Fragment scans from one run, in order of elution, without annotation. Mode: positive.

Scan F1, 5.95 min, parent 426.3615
# +++ [above 30% of base peak]
426.3570,405.1585,307.2654,407.1646,406.1689,308.2621,267.1524
# ++ [10-30%]
351.1276,168.0766,369.1565,423.1768,217.0714,266.8403,305.1779,376.0171,251.9112,179.1473,391.2279,378.0129,387.1489,264.2313,380.3429,406.2391,418.2003,388.1505,424.1681,424.2627,351.1552,350.8563,151.0768,256.2540,316.1446,417.2512,387.6628,227.2100,330.1819

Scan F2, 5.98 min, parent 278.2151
# +++ [above 30% of base peak]
278.2163
# ++ [10-30%]
109.1190,241.0815,251.9085,123.1154
# + [below 10%]
270.9563,261.2150,261.1100,149.0217,208.1268,266.9486

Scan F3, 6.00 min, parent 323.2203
# +++ [above 30% of base peak]
323.2173
# + [below 10%]
294.9113,99.0821,255.9871,246.0686,321.1202,208.0569,229.0689,277.0835

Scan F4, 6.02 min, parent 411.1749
# +++ [above 30% of base peak]
411.1718,393.1662,331.2144
# ++ [10-30%]
243.1618,349.2252,225.1525,287.1864,279.1859,259.1545
# + [below 10%]
323.2096,313.2108,241.1483,341.2178,261.1774,255.0274,331.2888,223.1421,319.1400,409.2922,295.1766,409.2412,395.1882,391.1968,131.1075,318.2236,95.1098,261.0993,314.2052,233.0466,362.0118,372.2458,331.3359,379.1596,138.0625,197.9463,311.1856

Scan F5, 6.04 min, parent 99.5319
# +++ [above 30% of base peak]
88.0231,90.5238,97.0277
# ++ [10-30%]
90.9485

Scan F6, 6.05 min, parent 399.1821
# +++ [above 30% of base peak]
399.1772
# ++ [10-30%]
381.1642
# + [below 10%]
296.2951,225.1564,283.8938,179.0744,301.2077,239.2363,289.2287,343.1840,170.0781,295.1570,379.3108,328.9290,360.8616,388.0027,397.2764,217.1983,283.2600,283.1948,320.2035,369.9807,142.9656,169.0379,168.0402,193.0537,262.1190,397.1999,307.1894,308.2946,319.2112,124.0365,243.1639,310.9049,253.1514,263.1682

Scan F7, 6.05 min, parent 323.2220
# +++ [above 30% of base peak]
321.2439,321.1381,281.2978,264.1035,237.0237,304.0759,217.0708,255.2333
# ++ [10-30%]
285.0190,321.3606,256.2071,309.2007

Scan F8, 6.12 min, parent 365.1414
# +++ [above 30% of base peak]
365.1396
# + [below 10%]
357.2068,243.1010,177.0879,139.0943,345.2114,323.2082,363.2807,257.0716,347.2826,349.1710,328.2713,222.1817,322.3134,277.0996,363.3145,289.1689

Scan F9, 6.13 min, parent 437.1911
# +++ [above 30% of base peak]
437.1868,419.1771
# ++ [10-30%]
365.1440,420.1764,401.1628
# + [below 10%]
384.1576,331.2206,383.1554,435.1508,198.9901,357.2325,261.1732,241.1450,225.1538,247.8697,419.1274,222.9713,143.0914,97.1134,243.1642,435.4911,419.4996,366.8492,324.1794,331.1427,421.1781,250.0884,189.0506,253.2153,212.1656,377.2640,277.1616,240.9861,259.0015,269.1772,279.0009

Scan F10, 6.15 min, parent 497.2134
# +++ [above 30% of base peak]
497.2102
# ++ [10-30%]
293.1271,275.1191,290.9726,323.0856,385.0848,174.9377,227.2003
# + [below 10%]
210.9621,272.9610,305.0755,276.1195,257.1026,133.0847,277.1459,403.1102,258.1152,177.1129,321.1149,210.7565,372.1823,228.9682,494.7815,479.2053,223.1185,236.8098,309.2820,286.2463,443.9348,304.1251,342.1008,495.3315,341.0894,274.9282,275.1506,206.1122

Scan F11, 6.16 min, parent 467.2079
# +++ [above 30% of base peak]
467.2050,385.2928
# ++ [10-30%]
355.0804,386.2961,198.9656,311.0904
# + [below 10%]
242.9553,356.0875,233.0703,387.2963,329.0997,254.9502,447.3239,419.1702,437.1781,137.0628,205.1267,228.1991,123.0797,346.8969,200.9591,355.2057,437.7038,152.0620,196.0855,459.2939,203.1253,339.1286,465.2861,326.8715,348.1113,388.3214,232.9939,307.0527,284.1423,342.2369

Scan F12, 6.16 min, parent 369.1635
# +++ [above 30% of base peak]
369.1678
# ++ [10-30%]
190.9550,351.1426,345.2088,367.2434,119.0881,172.9421,273.8857
# + [below 10%]
272.8332,351.1841,309.3112,187.1446,309.2820,342.2297,367.2959,357.1863,352.1931,264.9198,288.1914,337.2214,88.0733

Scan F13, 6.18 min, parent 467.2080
# +++ [above 30% of base peak]
467.2041
# ++ [10-30%]
385.2959,311.0906,355.0808
# + [below 10%]
198.9613,242.9585,386.2935,355.1098,356.0806,95.0862,224.9391,375.0683,184.0843,337.0723,312.0900,89.0572,401.1617,133.0883,209.1978,312.0526,447.2163,388.2999,429.2185,180.9531,216.9656,285.2618,191.1894,333.2044,353.1595,360.2538,385.7222,448.2157,109.0984,149.1314,387.1703,267.1970

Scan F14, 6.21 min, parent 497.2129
# +++ [above 30% of base peak]
497.2087,293.1273,275.1176
# ++ [10-30%]
323.0860,385.0860,257.1061,403.0960,210.9584,192.9484
# + [below 10%]
239.0948,290.9705,272.9590,294.1305,144.9821,305.0715,228.9675,479.2043,287.0590,181.0048,174.9412,100.9879,254.9491,488.2044,386.0897,480.2008,162.9889,241.1088,274.9583,131.1073,277.1328,432.1355,227.1890,385.1245,276.1266,394.2650,404.0970

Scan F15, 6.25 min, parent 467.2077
# +++ [above 30% of base peak]
467.2062
# ++ [10-30%]
355.0805,311.0887
# + [below 10%]
198.9663,242.9553,227.2015,356.0790,89.0587,196.0893,185.1341,216.9836,262.1234,357.0898,133.0885,215.0525,465.3398,309.2710,372.1905,151.0988,228.2047,296.2464,134.0922,227.2248,334.6950,233.0641,196.9515,200.9580,465.2914,174.0679,311.1350,241.2213,365.1386,433.1779,199.0916,328.0406,328.2513

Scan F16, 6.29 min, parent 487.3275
# +++ [above 30% of base peak]
487.3245,445.2196
# ++ [10-30%]
147.0975,333.0988,220.9767,326.9197,293.2045,124.9925,144.0706,315.2428,484.3806,327.1989,218.1020,458.2274,196.9119,254.2168,277.0930,117.0930,447.2231,300.0731,293.1704,103.0721,305.2704,439.3522,286.2582,328.1795,379.1776,445.2853,251.0812,413.2345
# + [below 10%]
252.0858,371.2164,350.2918,246.2429,446.2177,336.9171

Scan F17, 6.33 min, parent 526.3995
# +++ [above 30% of base peak]
227.1998
# ++ [10-30%]
509.3686,133.0863,228.1966
# + [below 10%]
221.1432,508.2967,229.2090,152.0616,371.1796,143.0896,98.9871,137.1331,262.1244,378.2195,267.0004,141.0883,102.0683,186.0643,335.6679,413.2264,363.0799,393.1844,402.2224,360.1996,171.1154,185.0518,123.1238,273.1576,385.1350,249.1741

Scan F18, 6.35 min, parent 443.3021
# +++ [above 30% of base peak]
443.3004
# ++ [10-30%]
220.9741
# + [below 10%]
419.1743,401.1641,202.9982,307.2153,232.1275,437.2298,333.0966,174.9333,189.0728,100.9900,329.8804,205.1952,232.9918,252.0820,441.2466,98.9834,276.9382,259.7890,333.2762,440.8815,359.1796,373.1468,423.2146,157.0783,202.9574,419.4700,388.6872,315.0923,311.1878,437.1848,347.1734,438.1918,221.9722,424.3950

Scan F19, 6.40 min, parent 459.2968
# +++ [above 30% of base peak]
459.2903,315.6568,307.1751
# ++ [10-30%]
457.3199,317.2046,362.2372,330.3224,339.2227,182.9726,166.0916,457.2954,316.1705,423.3661,241.2189,175.0972,277.0811,133.0857,316.6631,319.2097,353.1645,415.2699,175.1520,360.8769,155.1074,431.0540,279.2324,415.2418,107.0705,90.0635,396.3322,318.1910,315.1595,426.5081,445.2379

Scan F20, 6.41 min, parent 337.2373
# +++ [above 30% of base peak]
337.2328
# + [below 10%]
285.1633,305.0795,251.1131,297.8811,132.0726,271.1003,181.0790,101.0972,279.0795,325.1406,242.9201,283.2364,326.9355,204.1146,251.0029,316.0332,316.8914,335.4127,310.2463

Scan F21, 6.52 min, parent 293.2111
# +++ [above 30% of base peak]
280.2032,291.1928,193.1297,151.1333,147.1136,229.0587,285.1694,277.1520,247.0843
# + [below 10%]
291.3038

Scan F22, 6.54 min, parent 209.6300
# +++ [above 30% of base peak]
191.1800,198.1219,167.0533,119.0022,167.0269,203.0624,123.1143
# ++ [10-30%]
109.0995,180.1155,95.0794,191.7697

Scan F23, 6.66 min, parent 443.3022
# +++ [above 30% of base peak]
443.2992
# + [below 10%]
309.2783,385.1772,90.9783,81.0783,196.0859,386.3028,441.2921,209.0427,251.1543,385.2964,177.1303,314.1739,398.2587,281.1653,299.2704,203.0855,440.4181,439.2014,161.9900,439.0262,123.1177,388.3150,193.0263,318.2024,435.9263,325.1165,434.2134,414.8604,440.9790,393.0400

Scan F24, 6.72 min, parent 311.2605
# +++ [above 30% of base peak]
311.2579
# ++ [10-30%]
109.1016,121.1010,199.1221,294.2805,293.2450
# + [below 10%]
237.2034,112.1164,178.8388,197.1530,153.1273,135.1399,144.9446,276.2008,288.7548,274.0947

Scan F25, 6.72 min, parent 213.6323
# +++ [above 30% of base peak]
167.0240,156.1441,149.0206,193.1157,150.1353,164.9843
# ++ [10-30%]
111.0798,151.1490,131.0034,97.0612
# + [below 10%]
200.9563

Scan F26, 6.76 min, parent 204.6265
# +++ [above 30% of base peak]
167.0250,149.0148,131.0070
# ++ [10-30%]
187.1121,185.0358,116.9892,149.1297,135.1094,97.1075,202.1196,180.1228,109.0994,193.1309,186.0759,202.9752,111.0772,100.9878
# + [below 10%]
202.1905,152.9444,193.1611

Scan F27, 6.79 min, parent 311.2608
# +++ [above 30% of base peak]
311.2563
# ++ [10-30%]
231.0867,152.9859
# + [below 10%]
121.0999,83.0863,237.1002,238.2192,253.1213,210.2494,237.2219,295.2629,278.2638

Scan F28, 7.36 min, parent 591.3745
# +++ [above 30% of base peak]
591.3696,295.2673
# ++ [10-30%]
307.2668,177.1125,589.4440,327.1974,588.3992,588.4753,283.2608,588.9081,440.1942
# + [below 10%]
589.8539,254.1460,427.2673,308.3089,113.0677,308.2634,311.2964,87.0491,568.3574,233.0680,312.2949,285.2675,375.1959,261.0676,133.0871,268.3000,574.2543,235.1801,419.2302

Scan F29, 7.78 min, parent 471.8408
# +++ [above 30% of base peak]
469.3500,124.9995,351.6983,377.2133,169.0229
# ++ [10-30%]
455.3451,351.2291,111.1141,322.7439,329.1887,215.0602,415.2974,215.1165,348.1768,352.3581,155.1473,339.2842,464.3337,236.1237,351.1996,451.2838,89.0574,409.3466,166.0918,313.2688,463.3236,213.1604,437.2275

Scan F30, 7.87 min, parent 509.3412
# +++ [above 30% of base peak]
509.3451,311.2941,133.0864,312.2976
# ++ [10-30%]
498.4933,507.3636,254.1434,268.2964,112.0741,197.2278,502.3016,507.8044,255.2511,283.1693,492.7646,481.1804,89.0628,111.1129,472.7502,354.2246,129.0924
# + [below 10%]
378.7871,489.8898,492.3914,400.2559,117.0935,501.0602

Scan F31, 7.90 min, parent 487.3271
# +++ [above 30% of base peak]
485.3820
# ++ [10-30%]
487.3230
# + [below 10%]
362.2267,484.8209,470.3827,471.1666,113.1375,339.2902,485.3025,479.7986,133.0830,188.0889,451.3430,262.8954,341.3083,344.7727,471.3639,417.1732,439.2862

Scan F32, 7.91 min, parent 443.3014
# +++ [above 30% of base peak]
443.3003
# ++ [10-30%]
441.3742
# + [below 10%]
437.2371,315.1583,432.3056,375.2010,83.0836,289.1663,440.7833,89.0579,85.1033,95.0847,283.2889,401.2391,375.1246,386.0125,432.3485,98.1186,162.9048,312.7696,359.0289,365.2037,440.3110,441.2891,151.1033,333.1093,388.7807

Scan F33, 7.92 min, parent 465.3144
# +++ [above 30% of base peak]
465.3153
# ++ [10-30%]
95.0810,407.3376,89.0567,435.2264,263.8411,463.4081
# + [below 10%]
299.2880,340.3368,195.0480,199.1270,205.9118,463.2014

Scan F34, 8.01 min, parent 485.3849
# +++ [above 30% of base peak]
485.3825
# ++ [10-30%]
483.3672
# + [below 10%]
184.8868,145.1049,482.3661,360.8398,200.1087,239.1611,301.8853,408.7570,449.7315,384.3321,407.2108,313.2724,175.1965

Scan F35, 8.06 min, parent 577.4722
# +++ [above 30% of base peak]
133.0874,89.0603,132.1045,117.0884,574.4096,309.2719,339.3141,177.1181,543.3730,238.9212,255.2327,278.9020,280.0132,277.3009,572.7029,327.1797,522.0835,95.0814,134.0883,536.1602,533.4361,556.4262,239.1480,327.2021,389.1991,396.7569,323.3148,575.3937,333.1103,575.5009,225.0619
# ++ [10-30%]
499.3939,553.3433,118.9239,559.4034,537.0587

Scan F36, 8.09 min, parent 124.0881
# +++ [above 30% of base peak]
124.0873
# ++ [10-30%]
124.0395
# + [below 10%]
124.1184,123.0906,123.9702,123.8939,124.1443

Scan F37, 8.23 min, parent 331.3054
# +++ [above 30% of base peak]
331.3101,313.2903,329.1983
# ++ [10-30%]
288.8724,285.8072,259.1599,272.8812,79.0205,289.9046

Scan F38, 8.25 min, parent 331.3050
# +++ [above 30% of base peak]
331.3039
# ++ [10-30%]
313.2896,117.0705,329.1880,308.8909,287.1881,163.9683,266.8820,297.2932,162.9076,125.1346,272.8426
# + [below 10%]
301.2601,147.0830,304.8640,314.3096

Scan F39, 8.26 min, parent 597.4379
# +++ [above 30% of base peak]
597.4300
# + [below 10%]
133.0841,298.2834,587.4264,85.0967,595.4218,572.6038,333.1918,518.8092,217.1053,565.8774,435.2273,284.8242,373.1870,287.9169,184.9085,577.3481,142.1601,340.3187,312.3013,451.3755,323.2060

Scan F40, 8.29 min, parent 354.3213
# +++ [above 30% of base peak]
354.3258,331.2991,314.2850
# ++ [10-30%]
101.0943,135.0832,352.3532,162.9056,325.1307,329.8878
# + [below 10%]
311.8822

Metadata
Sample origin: Homo sapiens
Instrument: maXis
Preparation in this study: Skin swabbed with moist swab (50% ethanol), extracted in ethanol-water 1:1, internal standards sulfadimethoxine and sulfachloropyridazine; reverse phase C18, ESI positive, maXis QTOF.
Sample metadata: method: C18 reverse phase, ESI positive, maXis; material: facial skin swab; extract: ethanol-water 1:1; clinical group: healthy
Study: Shiseido skin samples
